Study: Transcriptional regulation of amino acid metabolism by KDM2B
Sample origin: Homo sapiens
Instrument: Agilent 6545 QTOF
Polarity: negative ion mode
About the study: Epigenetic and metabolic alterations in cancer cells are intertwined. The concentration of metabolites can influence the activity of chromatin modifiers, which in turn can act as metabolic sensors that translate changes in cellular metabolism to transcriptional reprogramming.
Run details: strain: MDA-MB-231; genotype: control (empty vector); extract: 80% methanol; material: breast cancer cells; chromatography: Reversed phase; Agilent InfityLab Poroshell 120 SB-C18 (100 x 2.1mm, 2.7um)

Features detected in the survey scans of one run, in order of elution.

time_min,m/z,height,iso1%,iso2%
0.08,233.154,9.1e4,20,-
0.33,164.926,7.5e4,-,-
0.39,219.031,5.3e4,-,-
0.44,162.985,6.9e4,-,-
0.46,165.020,8.4e4,-,-
0.61,165.020,8.1e4,-,-
0.63,164.926,8.3e4,-,-
0.64,135.028,2.7e5,6,-
0.76,207.836,1.4e5,-,-
0.86,146.937,1.6e5,-,-
0.94,178.977,2.6e5,-,-
0.94,206.972,1.8e5,-,-
0.94,409.266,5.6e4,18,-
0.95,644.273,2.1e5,31,8
0.95,352.209,1.2e5,16,-
0.95,626.263,1.0e5,26,-
0.95,174.044,8.8e4,-,-
0.96,166.923,1.2e5,-,-
0.97,164.926,3.3e5,-,-
0.97,138.920,1.1e5,18,79
0.97,215.868,6.9e4,-,-
0.97,164.036,6.5e4,-,-
0.97,204.017,6.2e4,-,-
0.98,200.919,1.2e5,-,-
0.98,163.041,7.2e4,-,-
0.98,210.949,6.7e4,-,-
0.98,152.943,6.3e4,-,-
0.98,225.897,5.7e4,-,-
0.99,168.835,4.3e5,-,-
0.99,500.919,4.2e5,49,56
0.99,204.966,3.2e5,-,-
0.99,516.896,3.2e5,43,56
0.99,102.987,3.1e5,-,-
0.99,302.969,2.9e5,24,-
0.99,244.963,2.6e5,-,-
0.99,376.910,2.3e5,34,-
0.99,278.907,2.3e5,12,49
0.99,472.924,2.1e5,-,-
0.99,312.903,1.9e5,-,-
0.99,146.960,1.6e5,-,-
0.99,249.010,1.5e5,-,-
0.99,418.894,1.5e5,-,-
0.99,154.932,1.4e5,-,-
0.99,474.921,1.4e5,43,-
0.99,314.899,1.4e5,33,-
0.99,234.977,1.4e5,-,-
0.99,318.946,1.2e5,15,-
0.99,392.888,1.1e5,32,54
0.99,322.941,1.0e5,27,-
0.99,202.918,1.0e5,-,-
0.99,532.874,9.7e4,-,-
0.99,186.972,8.7e4,-,-
0.99,259.047,6.8e4,-,-
0.99,379.908,6.3e4,-,-
0.99,252.901,6.0e4,-,-
0.99,254.898,6.0e4,-,-
0.99,358.943,5.8e4,-,-
0.99,176.825,5.1e4,-,-
0.99,616.898,4.8e4,-,-
0.99,292.929,4.8e4,-,-
1.01,198.922,2.1e5,-,-
1.01,276.953,1.5e5,-,-
1.01,390.933,1.3e5,-,-
1.01,473.924,1.1e5,-,-
1.01,156.928,1.0e5,-,-
1.01,246.960,1.0e5,-,-
1.01,245.964,7.8e4,-,-
1.01,442.860,5.8e4,-,-
1.01,504.915,5.0e4,-,-
1.01,416.949,4.8e4,-,-
1.02,455.928,1.7e5,-,-
1.02,398.904,9.2e4,-,-
1.04,650.866,3.8e5,47,-
1.04,510.880,2.7e5,-,-
1.04,308.981,2.6e5,-,-
1.04,374.906,2.6e5,-,-
1.04,442.893,2.6e5,-,-
1.04,376.969,2.4e5,-,-
1.04,240.993,1.8e5,-,-
1.05,718.852,3.9e5,52,-
1.05,611.892,3.4e5,-,-
1.05,974.828,3.0e5,-,-
1.05,786.840,2.9e5,55,-
1.05,884.845,2.7e5,-,-
1.05,578.868,2.3e5,-,-
1.05,854.829,1.9e5,-,-
1.05,778.852,1.2e5,-,-
1.05,236.960,1.1e5,-,-
1.05,922.816,1.1e5,-,-
1.06,929.335,4.4e5,-,-
1.06,721.863,4.0e5,-,-
1.06,891.834,3.6e5,-,-
1.06,714.377,3.2e5,-,-
1.06,952.835,1.7e5,-,-
1.07,596.884,4.6e5,-,-
1.07,699.368,3.3e5,-,-
1.07,665.373,2.7e5,-,-
1.07,196.946,1.3e5,-,-
1.09,128.958,3.2e5,-,-
1.11,460.789,4.7e5,-,-
1.11,134.942,3.5e5,-,-
1.12,250.842,1.5e5,-,-
1.12,148.949,1.2e5,-,-
1.13,409.744,3.3e5,-,-
1.13,380.741,3.1e5,-,-
1.13,557.635,3.0e5,-,-
1.13,535.644,1.9e5,-,-
1.14,140.917,1.4e5,-,-
1.17,407.713,2.1e5,-,-
1.17,376.738,1.6e5,-,-
1.17,124.963,1.6e5,-,-
1.17,758.493,1.2e5,-,-
1.18,166.859,4.2e5,-,-
1.18,808.398,4.2e5,-,-
1.18,660.548,4.2e5,-,-
1.18,806.446,3.9e5,-,-
1.18,405.717,3.4e5,-,-
1.18,600.593,3.0e5,-,-
1.18,720.501,3.0e5,-,-
1.18,604.583,2.8e5,-,-
1.18,612.566,2.8e5,-,-
1.18,694.480,2.5e5,-,-
1.18,638.568,2.2e5,-,-
1.18,658.554,2.2e5,-,-
1.18,378.744,2.2e5,-,-
1.18,463.676,1.9e5,-,-
1.18,661.538,1.9e5,-,-
1.18,436.717,1.6e5,-,-
1.18,716.507,1.4e5,-,-
1.18,776.463,1.3e5,-,-
1.18,777.455,1.0e5,-,-
1.19,457.686,4.7e5,-,-
1.19,530.652,4.7e5,-,-
1.19,804.450,4.5e5,-,-
1.19,493.654,4.4e5,-,-
1.19,553.610,4.4e5,-,-
1.19,802.454,4.1e5,-,-
1.19,379.742,4.1e5,-,-
1.19,523.632,3.8e5,-,-
1.19,552.610,3.7e5,-,-
1.19,495.651,3.7e5,-,-
1.19,290.855,3.7e5,-,-
1.19,662.545,3.6e5,-,-
1.19,546.622,3.5e5,-,-
1.19,517.641,3.4e5,-,-
1.19,718.505,3.4e5,-,-
1.19,680.500,3.4e5,-,-
1.19,603.582,3.4e5,-,-
1.19,674.511,3.3e5,-,-
1.19,414.736,3.3e5,-,-
1.19,554.608,3.2e5,-,-
1.19,814.388,3.2e5,-,-
1.19,611.569,3.1e5,-,-
1.19,581.590,3.1e5,-,-
1.19,692.482,3.0e5,-,-
1.19,688.535,2.9e5,-,-
1.19,633.556,2.8e5,-,-
1.19,684.541,2.8e5,-,-
1.19,704.530,2.8e5,-,-
1.19,555.638,2.7e5,-,-
1.19,589.573,2.7e5,-,-
1.19,473.652,2.6e5,-,-
1.19,550.614,2.6e5,-,-
1.19,614.595,2.6e5,-,-
1.19,696.477,2.5e5,-,-
1.19,479.666,2.4e5,-,-
1.19,583.588,2.4e5,-,-
1.19,521.634,2.3e5,-,-
1.19,118.929,2.3e5,-,-
1.19,525.629,2.2e5,-,-
1.19,789.466,2.2e5,-,-
1.19,349.763,2.2e5,-,-
1.19,381.739,2.1e5,-,-
1.19,613.594,2.1e5,-,-
1.19,836.418,2.1e5,-,-
1.19,641.544,2.1e5,-,-
1.19,736.467,2.0e5,-,-
1.19,482.678,2.0e5,-,-
1.19,609.569,2.0e5,-,-
1.19,627.536,1.9e5,-,-
1.19,727.483,1.9e5,-,-
1.19,592.539,1.9e5,-,-
1.19,726.485,1.9e5,-,-
1.19,800.414,1.8e5,-,-
1.19,788.434,1.6e5,-,-
1.19,639.548,1.6e5,-,-
1.19,647.531,1.5e5,-,-
1.19,659.536,1.4e5,-,-
1.19,679.530,1.3e5,-,-
1.19,669.526,1.3e5,-,-
1.19,395.732,1.2e5,-,-
1.19,663.531,1.2e5,-,-
1.19,854.426,1.2e5,-,-
1.20,542.630,4.8e5,-,-
1.20,602.588,4.8e5,-,-
1.20,472.694,4.2e5,-,-
1.20,543.625,4.1e5,-,-
1.20,545.624,4.1e5,-,-
1.20,702.533,4.1e5,-,-
1.20,551.613,3.9e5,-,-
1.20,790.428,3.6e5,-,-
1.20,513.647,3.6e5,-,-
1.20,367.752,3.1e5,-,-
1.20,492.654,3.1e5,-,-
1.20,610.570,3.0e5,-,-
1.20,426.713,3.0e5,-,-
1.20,601.583,3.0e5,-,-
1.20,597.558,2.4e5,-,-
1.20,591.569,2.4e5,-,-
1.20,465.673,2.1e5,-,-
1.20,649.526,1.8e5,-,-
1.20,834.425,1.7e5,-,-
1.20,856.420,1.6e5,-,-
1.20,548.641,1.6e5,-,-
1.20,760.488,1.5e5,-,-
1.20,509.622,1.5e5,-,-
1.20,748.475,1.1e5,-,-
1.21,393.908,4.4e5,-,-
1.21,391.911,4.4e5,-,-
1.21,318.938,4.4e5,-,-
1.21,320.935,4.3e5,-,-
1.21,517.777,3.9e5,-,-
1.21,436.852,3.4e5,-,-
1.21,451.867,3.2e5,-,-
1.21,457.821,3.0e5,-,-
1.21,176.008,2.5e5,-,-
1.21,449.870,2.3e5,-,-
1.21,357.838,2.3e5,-,-
1.21,339.771,1.8e5,-,-
1.21,431.725,1.6e5,-,-
1.22,333.952,4.6e5,-,-
1.22,183.962,4.5e5,-,-
1.22,183.035,4.3e5,-,-
1.22,521.818,4.0e5,-,-
1.22,239.924,3.4e5,-,-
1.22,335.950,3.4e5,-,-
1.22,519.821,3.3e5,-,-
1.22,277.991,3.2e5,-,-
1.22,189.988,3.0e5,-,-
1.22,297.883,2.9e5,-,-
1.22,414.783,2.6e5,-,-
1.22,299.880,2.4e5,-,-
1.22,579.777,2.3e5,-,-
1.22,513.866,2.2e5,-,-
1.22,440.893,2.1e5,-,-
1.22,126.002,1.9e5,-,-
1.22,382.935,1.8e5,-,-
1.22,159.005,1.7e5,-,-
1.23,265.021,4.7e5,-,-
1.23,275.994,4.4e5,-,-
1.23,523.862,4.3e5,-,-
1.23,463.859,4.3e5,-,-
1.23,570.719,4.0e5,-,-
1.23,230.858,3.7e5,-,-
1.23,455.908,3.5e5,-,-
1.23,441.878,3.4e5,-,-
1.23,138.913,3.4e5,-,-
1.23,242.079,3.4e5,-,-
1.23,397.949,3.3e5,-,-
1.23,439.880,3.2e5,-,-
1.23,214.048,2.9e5,-,-
1.23,583.818,2.8e5,-,-
1.23,525.860,2.7e5,-,-
1.23,342.875,2.6e5,-,-
1.23,286.060,2.5e5,-,-
1.23,189.034,2.4e5,-,-
1.23,350.031,2.2e5,-,-
1.23,375.967,2.1e5,-,-
1.23,641.779,1.8e5,-,-
1.23,561.836,1.7e5,-,-
1.23,575.868,1.4e5,-,-
1.23,469.989,1.3e5,-,-
1.23,356.824,1.3e5,-,-
1.23,422.804,1.0e5,-,-
1.24,501.880,4.5e5,-,-
1.24,323.079,4.3e5,-,-
1.24,171.005,4.2e5,-,-
1.24,354.072,4.0e5,-,-
1.24,316.012,4.0e5,-,-
1.24,196.842,4.0e5,-,-
1.24,294.069,3.8e5,-,-
1.24,307.115,3.6e5,-,-
1.24,563.881,3.4e5,-,-
1.24,527.904,3.4e5,-,-
1.24,221.983,3.3e5,-,-
1.24,457.953,3.3e5,-,-
1.24,585.862,3.2e5,-,-
1.24,343.091,3.1e5,-,-
1.24,421.940,2.9e5,-,-
1.24,539.854,2.7e5,-,-
1.24,373.970,2.7e5,-,-
1.24,537.857,2.4e5,-,-
1.24,412.031,2.4e5,-,-
1.24,374.861,2.1e5,-,-
1.24,117.018,2.0e5,-,-
1.24,621.839,1.9e5,-,-
1.24,163.023,1.8e5,-,-
1.24,467.901,1.8e5,-,-
1.24,352.028,1.8e5,-,-
1.24,534.742,1.7e5,-,-
1.24,497.970,1.7e5,-,-
1.24,251.989,1.6e5,-,-
1.24,559.839,1.6e5,-,-
1.24,399.994,1.5e5,-,-
1.24,512.909,1.5e5,-,-
1.24,452.048,1.4e5,-,-
1.24,690.678,1.4e5,-,-
1.24,428.779,1.3e5,-,-
1.24,488.782,1.3e5,-,-
1.24,555.930,1.2e5,-,-
1.24,316.909,1.2e5,-,-
1.24,517.909,1.2e5,-,-
1.24,550.782,8.9e4,-,-
1.24,174.087,8.8e4,-,-
1.24,229.011,8.6e4,-,-
1.26,348.820,4.6e5,-,-
1.26,396.992,4.5e5,-,-
1.26,634.763,4.2e5,-,-
1.26,232.902,4.2e5,-,-
1.26,492.822,4.1e5,-,-
1.26,674.782,3.5e5,-,-
1.26,574.759,3.3e5,-,-
1.26,603.899,3.2e5,-,-
1.26,696.765,3.2e5,-,-
1.26,625.881,3.1e5,-,-
1.26,172.898,3.1e5,-,-
1.26,410.819,3.0e5,-,-
1.26,435.971,2.9e5,-,-
1.26,430.822,2.8e5,-,-
1.26,516.801,2.8e5,-,-
1.26,247.057,2.8e5,-,-
1.26,541.899,2.5e5,-,-
1.26,306.968,2.4e5,-,-
1.26,454.950,2.3e5,-,-
1.26,647.863,2.3e5,-,-
1.26,281.978,2.2e5,-,-
1.26,256.876,2.2e5,-,-
1.26,190.904,2.1e5,-,-
1.26,692.722,2.1e5,-,-
1.26,694.721,1.8e5,-,-
1.26,296.868,1.8e5,-,-
1.26,152.001,1.6e5,-,-
1.26,516.951,1.6e5,-,-
1.26,475.989,1.5e5,-,-
1.26,636.761,1.4e5,-,-
1.26,596.742,1.3e5,-,-
1.26,528.734,1.2e5,-,-
1.26,745.841,1.2e5,-,-
1.26,471.986,1.1e5,-,-
1.26,656.746,1.1e5,-,-
1.26,490.779,8.3e4,-,-
1.27,652.799,3.2e5,-,-
1.27,300.049,2.2e5,-,-
1.27,594.746,2.2e5,-,-
1.27,428.057,1.9e5,-,-
1.27,511.450,1.8e5,-,-
1.27,416.828,1.6e5,-,-
1.27,212.023,1.5e5,-,-
1.27,754.723,1.5e5,-,-
1.27,424.904,1.1e5,-,-
1.27,116.034,8.5e4,-,-
1.28,406.075,3.1e5,-,-
1.28,225.061,2.7e5,-,-
1.28,366.057,2.6e5,-,-
1.28,867.974,2.1e5,-,-
1.28,824.012,2.0e5,-,-
1.28,474.787,1.8e5,-,-
1.28,318.059,1.8e5,-,-
1.28,478.828,1.6e5,-,-
1.28,600.410,1.1e5,-,-
1.28,526.033,1.0e5,-,-
1.28,368.054,1.0e5,-,-
1.28,421.781,8.6e4,-,-
1.29,166.038,3.9e5,-,-
1.29,203.066,2.9e5,-,-
1.29,261.073,2.9e5,-,-
1.29,377.085,2.8e5,-,-
1.29,233.077,2.8e5,-,-
1.29,347.996,2.8e5,-,-
1.29,704.050,2.1e5,-,-
1.29,845.991,2.0e5,-,-
1.29,343.956,1.8e5,-,-
1.29,304.944,1.8e5,-,-
1.29,542.451,1.5e5,-,-
1.29,541.429,1.3e5,-,-
1.29,326.926,1.0e5,-,-
1.29,521.969,1.0e5,-,-
1.29,379.082,8.5e4,-,-
1.30,88.039,4.0e5,-,-
1.30,201.801,2.3e5,-,-
1.30,286.933,1.3e5,-,-
1.30,264.926,1.3e5,-,-
1.30,570.408,1.3e5,-,-
1.30,193.814,1.2e5,-,-
1.30,571.430,1.1e5,-,-
1.30,685.006,1.0e5,-,-
1.30,306.041,8.5e4,-,-
1.30,590.657,5.8e4,-,-
1.31,344.075,3.6e5,-,-
1.31,304.044,3.3e5,-,-
